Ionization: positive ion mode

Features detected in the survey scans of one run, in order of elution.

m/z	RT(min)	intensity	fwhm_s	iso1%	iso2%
303.686	13.05	4.0e1	5	-	-
271.087	13.05	3.3e1	4	-	-
113.016	13.06	2.6e1	33	-	-
341.261	13.06	1.9e1	8	-	-
158.006	13.06	1.4e1	7	-	-
184.988	13.06	4.7e1	3	-	-
110.018	13.06	2.9e1	13	-	-
156.988	13.06	1.2e1	6	-	-
319.293	13.07	1.3e1	4	-	-
429.321	13.08	2.6e1	3	-	-
424.371	13.08	1.6e1	7	-	-
113.963	13.09	3.0e1	8	-	-
115.964	13.10	4.2e1	9	-	-
140.994	13.11	3.7e1	5	-	-
113.966	13.11	3.2e1	11	-	-
575.402	13.12	1.4e1	3	-	-
143.963	13.12	3.9e1	12	-	-
243.889	13.12	2.6e1	6	-	-
223.987	13.12	2.1e1	6	-	-
897.510	13.12	1.5e1	3	-	-
901.453	13.12	1.3e1	4	-	-
101.010	13.12	1.2e1	8	-	-
890.544	13.13	6.0e1	4	72	-
812.445	13.13	4.3e1	4	-	-
659.356	13.13	3.2e1	3	-	-
748.416	13.13	1.6e1	3	-	-
464.717	13.13	1.6e1	5	-	-
855.515	13.13	1.3e1	4	-	-
466.216	13.14	5.8e1	4	37	-
184.990	13.14	4.7e1	4	-	-
595.291	13.14	4.7e1	4	-	-
100.013	13.14	1.3e1	11	-	-
743.479	13.14	1.3e1	3	-	-
117.961	13.16	1.5e1	8	-	-
279.195	13.17	3.9e1	3	-	-
261.227	13.17	2.5e1	6	-	-
546.399	13.17	2.4e1	4	-	-
614.478	13.17	1.5e1	4	-	-
354.274	13.19	3.0e1	4	-	-
113.963	13.19	2.2e1	6	-	-
